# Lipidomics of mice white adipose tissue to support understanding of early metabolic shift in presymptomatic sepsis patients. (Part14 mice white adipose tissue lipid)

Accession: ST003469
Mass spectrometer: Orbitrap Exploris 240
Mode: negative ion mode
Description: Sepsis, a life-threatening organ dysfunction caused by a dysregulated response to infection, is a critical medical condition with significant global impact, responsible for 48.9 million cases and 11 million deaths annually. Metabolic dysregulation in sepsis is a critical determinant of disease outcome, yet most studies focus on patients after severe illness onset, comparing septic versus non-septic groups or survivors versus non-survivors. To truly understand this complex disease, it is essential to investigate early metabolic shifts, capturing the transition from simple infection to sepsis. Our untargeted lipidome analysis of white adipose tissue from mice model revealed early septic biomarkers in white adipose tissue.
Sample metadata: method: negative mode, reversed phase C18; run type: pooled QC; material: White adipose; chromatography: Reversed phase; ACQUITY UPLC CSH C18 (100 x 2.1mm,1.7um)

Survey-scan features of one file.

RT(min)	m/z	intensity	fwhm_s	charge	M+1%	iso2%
8.06	223.028	7.8e7	8	-	-	-
8.06	297.047	2.2e7	8	-	-	-
8.06	387.097	2.2e7	8	1	33	19
8.06	241.056	1.4e7	7	-	-	-
8.06	224.027	1.0e7	8	-	-	-
8.06	225.025	8.6e6	8	-	-	-
8.06	968.224	6.0e6	9	1	89	82
8.07	240.059	1.8e7	8	1	10	8
8.07	977.230	6.0e6	7	1	95	69
8.07	298.047	4.5e6	8	-	-	-
8.10	202.079	9.8e6	13	1	14	-
8.10	507.121	5.1e6	8	1	51	26
8.10	669.119	3.9e6	6	1	47	34
8.11	461.116	1.3e7	8	1	40	25
8.11	579.070	3.7e6	8	1	57	-
8.16	802.560	6.9e6	9	-	-	-
8.16	764.523	4.1e6	10	1	53	14
8.16	653.087	3.7e6	9	1	64	44
8.17	743.140	5.2e8	9	1	70	58
8.17	833.189	5.9e7	10	1	76	63
8.17	789.144	4.1e7	9	1	72	57
8.17	815.178	1.6e7	9	1	71	62
8.20	947.181	9.8e6	13	1	85	73
8.20	896.187	4.8e6	10	1	84	71
8.21	869.165	1.3e7	11	1	71	99
8.21	797.603	5.9e6	9	1	48	15
8.25	932.105	1.3e7	8	1	86	70
8.25	922.077	1.1e7	7	1	77	89
8.25	903.152	6.4e6	7	1	79	69
8.28	567.088	1.4e7	8	1	49	31
8.28	521.082	7.5e6	9	1	48	34
8.28	714.508	4.5e6	9	1	47	-
8.31	667.141	1.4e7	8	1	64	48
8.36	746.512	9.8e6	9	1	49	14
8.40	893.155	9.4e6	10	1	86	75
8.54	740.523	5.2e6	10	1	44	13
8.98	1085.128	1.0e7	11	1	107	106
9.05	722.513	1.5e7	9	1	44	13
9.08	817.158	2.1e7	9	1	79	67
9.08	727.107	9.3e6	9	1	64	54
9.08	1021.199	4.3e6	12	1	89	79
9.08	1025.157	4.2e6	12	1	97	99
9.09	907.207	5.8e6	9	1	81	75
9.09	996.095	4.5e6	8	1	80	104
9.11	1006.124	7.7e6	8	1	89	85
9.24	778.560	5.4e6	11	1	46	13
9.52	1085.128	7.0e6	9	1	100	102
9.52	990.165	6.4e6	8	1	75	61
9.52	1006.124	6.0e6	16	1	97	84
9.52	980.133	5.2e6	13	1	76	92
9.54	962.212	5.4e6	13	1	83	42
9.57	817.157	5.5e7	10	1	79	68
9.57	804.576	5.0e7	12	1	48	14
9.57	727.107	2.2e7	10	1	70	54
9.57	907.207	2.0e7	9	1	84	73
9.57	961.212	7.2e6	13	-	-	-
9.57	889.197	4.2e6	9	1	85	75
9.62	1021.200	5.1e6	15	1	85	78
9.74	582.510	4.1e6	9	1	39	11
9.83	854.591	9.4e6	11	1	53	16
9.83	790.539	3.9e6	10	1	55	15
9.86	830.591	5.2e6	14	1	50	15
9.87	803.105	1.8e7	10	1	77	67
9.93	1071.167	4.2e6	9	1	98	95
10.19	893.155	1.7e7	11	1	83	76
10.21	965.195	2.9e7	9	1	91	89
10.21	875.145	1.1e7	9	1	85	76
10.21	803.105	5.1e6	10	1	78	67
10.22	830.591	2.1e7	12	1	49	14
10.33	1025.162	3.3e7	10	1	99	97
10.34	716.523	4.3e6	12	1	48	16
10.44	1096.217	6.3e6	30	-	-	-
10.44	1086.128	5.9e6	9	1	93	55
10.44	1085.128	5.4e6	10	-	-	-
10.45	910.206	4.1e6	9	-	-	-
10.47	817.157	1.3e7	9	1	77	69
10.47	907.207	1.1e7	9	1	73	71
10.47	1097.215	5.8e6	30	-	-	-
10.47	461.116	3.9e6	9	1	37	-
10.48	745.137	1.5e7	10	-	-	-
10.50	727.107	3.7e6	10	-	-	-
10.51	743.139	2.8e7	10	1	67	-
10.51	746.137	7.0e6	10	1	45	-
10.54	313.078	7.9e7	12	1	25	14
10.54	239.060	7.4e7	11	-	-	-
10.54	223.028	5.7e7	11	-	-	-
10.54	387.097	2.3e7	11	1	31	19
10.54	297.047	1.1e7	11	-	-	-
10.54	1042.242	5.4e6	16	-	-	-
10.55	1025.253	3.5e8	11	1	95	90
10.55	1017.223	1.4e7	14	1	67	47
10.55	1015.224	1.2e7	14	1	95	-
10.55	240.059	9.7e6	11	1	10	7
10.55	224.027	7.3e6	11	1	11	5
10.55	202.079	7.0e6	12	1	13	-
10.55	225.025	6.2e6	11	-	-	-
10.55	1051.249	4.0e6	12	1	92	86
10.56	241.056	7.3e6	11	-	-	-
10.58	1027.196	4.9e6	7	-	-	-
10.59	766.538	1.5e7	10	1	48	14
10.59	1043.242	5.5e6	14	1	92	56
10.65	1095.216	6.8e6	29	-	-	-
10.65	595.101	5.9e6	10	1	58	43
10.68	1098.215	3.7e6	30	-	-	-
10.71	1116.139	5.2e6	23	1	76	52
10.72	893.155	6.3e6	10	1	85	74
10.72	965.195	5.7e6	12	1	93	89
10.72	1106.109	5.5e6	32	1	75	66
10.72	1104.111	3.9e6	32	1	90	-
10.73	1114.140	4.5e6	21	1	99	-
11.00	953.122	3.7e6	12	1	92	83
11.02	742.539	6.1e6	12	1	46	12
11.06	1071.167	5.2e6	10	1	103	101
11.22	1025.162	8.9e6	23	1	99	97
11.46	988.046	3.9e6	13	1	68	54
11.47	743.139	7.7e6	10	1	73	61
12.05	750.544	4.1e6	13	1	49	14
12.15	1012.201	9.3e6	11	-	-	-
12.18	1013.199	8.7e6	11	1	61	35
12.19	1011.200	1.0e7	11	-	-	-
12.28	1025.162	5.5e6	12	1	101	96
12.54	1046.124	4.7e6	18	1	71	-
12.61	1025.162	7.5e6	11	1	101	99
12.63	1035.230	6.0e6	15	1	88	74
12.64	1056.154	3.8e6	17	-	-	-
12.69	832.607	5.8e6	14	1	52	16
12.80	1102.087	6.9e6	14	-	-	-
12.80	1100.089	6.2e6	11	-	-	-
12.83	1011.200	2.0e7	13	1	91	87
12.83	1001.172	4.6e6	13	1	96	-
12.84	1003.170	5.6e6	14	1	68	49
12.84	1079.187	5.0e6	16	1	93	104
12.86	1101.089	5.5e6	14	-	-	-
12.86	1092.058	4.9e6	11	1	84	60
12.86	1103.087	4.6e6	12	1	69	-
13.15	593.122	8.4e6	4	1	52	40
13.19	1099.272	6.2e8	5	1	105	102
13.19	239.060	2.3e8	5	-	-	-
13.19	223.028	1.9e8	5	-	-	-
13.19	313.078	8.5e7	4	1	20	14
13.19	1091.241	3.7e7	4	1	75	50
13.19	1089.242	2.9e7	3	1	102	-
13.19	224.027	2.6e7	4	1	12	6
13.19	241.056	2.4e7	5	-	-	-
13.19	225.025	2.0e7	4	-	-	-
13.19	1116.268	9.3e6	4	1	103	108
13.19	298.047	3.8e6	4	-	-	-
13.20	387.097	3.0e7	5	1	32	20
13.20	240.059	2.9e7	5	1	10	7
13.20	1115.210	2.7e7	5	-	-	-
13.20	1116.200	2.4e7	4	1	108	67
13.20	202.079	1.7e7	5	1	14	-
13.20	297.047	1.7e7	4	-	-	-
13.20	1169.247	6.0e6	6	1	75	-
13.20	1168.258	5.4e6	5	-	-	-
13.20	203.087	5.1e6	5	-	-	-
13.21	1025.161	9.0e7	7	1	88	85
13.21	1071.167	4.3e7	5	1	92	92
13.21	803.105	1.0e7	6	1	65	58
13.21	936.113	5.4e6	5	1	84	48
13.21	935.110	5.0e6	6	-	-	-
13.21	1167.258	4.3e6	5	-	-	-
13.23	965.195	1.4e8	4	1	89	81
13.23	875.145	5.3e7	4	1	84	78
13.24	744.554	1.2e7	5	1	53	12
13.24	1085.219	1.0e7	4	1	92	97
13.27	1011.200	3.2e7	4	1	95	89
13.27	1085.129	1.5e7	4	1	97	103
13.27	893.155	9.5e6	8	1	88	70
13.29	1161.218	9.2e6	5	1	116	-
13.31	1003.170	4.4e6	4	-	-	-
13.41	1025.162	1.4e8	6	1	98	95
13.42	935.112	5.9e6	6	1	83	78
13.42	1139.154	3.8e6	6	1	111	-
13.44	951.234	2.4e7	3	1	90	80
13.45	996.261	5.0e6	3	1	70	44
13.45	995.260	4.8e6	3	-	-	-
13.46	1011.201	5.4e7	7	1	94	87
13.46	1079.188	6.8e6	9	1	94	100
13.51	965.195	2.0e8	3	1	92	86
13.51	875.145	7.3e7	3	1	85	78
13.51	1003.170	1.0e7	6	1	81	47
13.51	1002.172	8.9e6	7	-	-	-
13.51	1001.171	8.5e6	6	-	-	-
13.51	1102.087	4.4e6	5	1	76	46
13.51	1100.090	3.7e6	5	1	105	-
13.54	943.204	8.8e6	3	1	60	43
13.54	941.205	7.7e6	3	-	-	-
13.54	942.206	7.6e6	3	-	-	-
13.55	951.234	1.7e8	4	1	88	81
13.55	815.178	1.5e7	4	-	-	-
13.55	905.228	1.4e7	4	1	85	80
13.55	816.179	1.3e7	3	1	80	41
13.55	593.122	7.5e6	4	1	54	40
13.55	743.139	7.0e6	4	-	-	-
13.55	1019.221	6.9e6	3	1	85	72
13.55	744.139	6.2e6	4	-	-	-
13.55	745.137	4.9e6	4	-	-	-
13.58	965.195	2.1e8	4	1	93	86
13.58	875.145	7.9e7	4	1	85	74
13.58	803.105	1.5e7	4	1	75	66
13.58	893.155	1.1e7	4	1	86	72
13.58	728.560	3.8e6	4	1	46	-
13.59	1011.200	6.5e7	4	1	90	90
13.62	1173.291	6.0e8	3	1	108	107
13.62	239.060	2.1e8	3	-	-	-
13.62	223.028	2.0e8	3	-	-	-
13.62	313.078	1.0e8	3	1	21	14
13.62	1165.261	3.2e7	3	1	71	66
13.62	224.027	2.6e7	3	1	7	8
13.62	240.059	2.6e7	3	1	11	7
13.62	241.056	2.0e7	3	-	-	-
13.62	1163.265	2.0e7	4	1	104	-
13.62	387.097	1.5e7	3	1	26	16
13.62	202.079	1.4e7	5	1	10	-
13.62	1190.282	1.2e7	3	1	110	-
13.62	1241.276	5.0e6	3	1	116	-
13.62	298.047	4.9e6	3	-	-	-
13.62	1174.116	4.7e6	3	1	65	52
13.62	203.087	4.2e6	5	-	-	-
13.63	297.047	2.2e7	3	-	-	-
13.63	225.025	2.1e7	3	-	-	-
13.63	857.675	1.6e7	5	1	50	14
13.63	877.211	3.8e6	4	1	67	89
13.64	1176.181	2.4e7	13	1	96	74
13.64	1175.183	1.9e7	10	-	-	-
13.64	1085.128	1.0e7	8	1	103	108
13.66	1115.212	7.4e7	8	1	104	109
13.66	1025.161	4.5e7	8	1	96	97
13.66	815.178	2.8e7	3	1	78	64
13.66	743.139	1.8e7	3	1	71	59
13.66	831.659	1.0e7	5	1	44	16
13.66	1098.202	5.6e6	7	1	104	75
13.67	1229.205	4.9e6	5	1	104	102
13.67	1097.201	4.4e6	8	-	-	-
13.69	1161.226	8.5e6	5	1	82	67
13.69	1159.238	4.9e6	4	1	116	-
13.71	1277.101	5.5e6	6	1	118	-
13.78	815.178	5.6e7	5	1	80	68
13.78	593.122	3.3e7	5	1	51	39
13.78	905.228	3.2e7	5	1	83	79
13.78	1025.161	2.8e7	5	-	-	-
13.78	639.128	1.2e7	5	1	53	38
13.78	1019.221	4.7e6	5	1	85	73
13.78	941.205	4.0e6	5	1	90	103
13.79	743.139	1.1e7	7	1	75	55
13.79	1217.134	8.0e6	10	-	-	-
13.79	1220.133	7.9e6	10	-	-	-
13.81	949.163	4.8e6	5	1	83	82
13.85	965.195	3.5e7	4	1	94	87
13.85	875.144	1.0e7	4	1	88	78
13.85	1235.144	8.9e6	4	1	115	-
13.85	1093.220	3.8e6	4	1	69	48
13.94	1247.310	4.0e8	4	1	117	-
13.94	223.028	1.3e8	3	-	-	-
13.94	313.078	9.0e7	3	1	22	15
13.94	239.060	8.8e7	4	-	-	-
13.94	743.139	6.1e7	4	1	69	56
13.94	965.195	4.8e7	4	1	88	85
13.94	1056.245	4.3e7	4	1	95	65
13.94	1055.244	4.0e7	4	-	-	-
13.94	1239.280	2.7e7	4	1	85	63
13.94	297.047	2.3e7	4	-	-	-
13.94	224.027	1.9e7	3	1	6	5
13.94	1237.280	1.8e7	4	1	115	-
13.94	225.025	1.3e7	4	-	-	-
13.94	240.058	1.2e7	3	1	11	5
13.94	202.079	1.2e7	4	1	12	-
13.94	875.144	1.2e7	4	1	83	73
13.94	1264.297	1.1e7	4	1	105	-
13.94	387.097	1.1e7	3	1	31	16
13.94	241.056	8.6e6	4	-	-	-
13.94	951.233	4.6e6	4	1	86	86
13.94	298.047	4.6e6	3	-	-	-
13.94	1315.294	3.9e6	5	1	125	-
13.94	1039.234	3.8e6	3	-	-	-
13.95	1026.162	4.2e7	4	1	93	61
13.95	1025.161	3.8e7	5	-	-	-
13.95	567.088	1.6e7	3	1	59	32
13.95	1099.200	7.5e6	5	1	73	-
13.95	1097.201	6.6e6	4	1	100	-
13.95	521.082	5.0e6	3	-	-	-
13.96	1115.212	8.1e7	5	1	109	106
13.97	845.675	5.0e6	5	1	52	13
13.97	1203.173	4.4e6	6	1	114	-
13.99	1278.102	7.0e6	5	1	106	79
13.99	1277.100	5.4e6	6	-	-	-
13.99	1265.227	4.3e6	18	1	111	-
14.00	1250.217	5.8e6	5	-	-	-
14.03	1157.167	9.2e6	6	1	111	105
14.04	1055.245	4.7e7	5	1	101	99
14.04	461.116	1.4e7	4	1	44	28
14.04	1085.128	1.3e7	7	1	102	103
14.04	507.121	6.3e6	5	1	42	30
14.05	1169.237	4.1e6	6	1	92	95
14.06	1093.220	4.8e6	5	1	70	51
14.07	789.144	6.8e6	5	1	68	59
14.07	1205.262	4.4e6	3	1	110	-
14.12	1115.212	3.4e7	5	1	110	107
14.12	1025.162	3.0e7	5	1	94	92
14.14	708.614	1.3e7	4	1	48	14
14.18	1206.262	1.7e7	4	1	102	73
14.18	1205.261	1.4e7	4	-	-	-
14.21	1321.330	3.1e8	3	1	127	-
14.21	223.028	1.1e8	3	-	-	-
14.21	239.060	6.0e7	3	-	-	-
14.21	313.078	5.5e7	3	1	22	13
14.21	1311.300	1.4e7	3	1	122	-
14.21	224.027	1.4e7	3	1	9	7
14.21	297.047	1.4e7	3	-	-	-
14.21	225.025	1.1e7	3	-	-	-
14.21	387.097	1.0e7	4	1	35	17
14.21	1338.317	8.9e6	3	1	122	-
14.21	240.058	6.8e6	4	1	11	-
14.21	202.079	6.5e6	5	1	11	-
14.21	241.056	6.1e6	3	-	-	-
14.21	1191.231	4.8e6	5	1	59	42
14.21	1389.313	4.5e6	4	1	99	-
14.22	1025.252	5.2e6	3	1	92	91
14.24	859.690	6.3e6	5	1	56	19
14.29	1160.166	5.0e6	6	-	-	-
14.34	1355.190	4.3e6	18	1	79	-
14.39	692.620	4.3e6	4	1	47	13
14.44	1218.135	9.1e6	25	1	107	-
14.44	1308.186	7.2e6	27	1	108	82
14.44	1307.185	5.5e6	26	-	-	-
14.44	1187.251	4.5e6	4	1	107	-
14.44	1097.201	4.2e6	4	1	107	-
14.45	1221.131	4.8e6	25	1	54	27
14.46	1395.349	1.9e8	4	1	133	-
14.46	223.028	1.0e8	4	-	-	-
14.46	239.060	4.7e7	4	-	-	-
14.46	313.078	2.4e7	4	1	25	17
14.46	1386.320	1.2e7	4	1	132	-
14.46	224.027	1.1e7	4	1	7	7
14.46	225.025	1.0e7	4	-	-	-
14.46	297.047	9.0e6	4	-	-	-
14.46	1385.320	8.7e6	4	-	-	-
14.46	240.058	6.3e6	4	1	6	-
14.46	1412.335	6.2e6	4	1	114	-
14.46	387.097	4.8e6	4	1	31	17
14.46	202.079	4.6e6	6	1	11	-
14.46	241.056	4.6e6	4	-	-	-
14.46	1100.273	3.9e6	4	1	96	61
14.47	1398.255	6.0e6	3	-	-	-
14.59	1247.218	1.0e7	23	1	118	-
14.59	1158.168	1.0e7	6	1	99	-
14.59	1161.165	4.7e6	10	1	60	23
14.60	1233.257	6.5e6	4	1	115	-
14.68	1293.225	4.2e6	5	1	125	-
14.69	1469.368	1.2e8	4	1	141	-
14.69	223.028	6.6e7	4	-	-	-
14.69	239.060	2.8e7	4	-	-	-
14.69	313.078	1.6e7	4	1	20	13
14.69	224.027	8.5e6	4	1	9	8
14.69	1460.339	7.8e6	4	1	126	-
14.69	297.047	7.3e6	4	-	-	-
14.69	225.025	7.2e6	4	-	-	-
14.69	1397.236	5.3e6	15	1	130	-
14.69	1459.338	5.3e6	4	-	-	-
14.69	202.079	3.8e6	5	1	12	-
14.72	743.139	4.4e6	6	1	73	60
14.84	1188.252	1.1e7	5	1	98	70
14.84	1187.251	9.1e6	5	-	-	-
14.85	1097.201	3.8e6	5	1	102	101
14.86	1157.168	1.1e7	6	1	110	-
14.89	223.028	3.7e7	4	-	-	-
14.89	239.060	9.0e6	4	-	-	-
14.89	313.078	7.4e6	4	1	21	13
14.89	224.027	5.3e6	4	1	8	6
14.89	297.047	4.7e6	4	-	-	-
14.90	1337.268	4.0e6	16	1	132	-
15.09	223.028	2.2e7	4	-	-	-
15.09	239.060	5.3e6	5	-	-	-
15.09	313.078	3.8e6	5	1	23	14
15.26	223.028	1.6e7	4	-	-	-
15.26	239.060	4.0e6	4	-	-	-
15.43	223.028	8.8e6	4	-	-	-
15.59	223.028	4.8e6	4	-	-	-
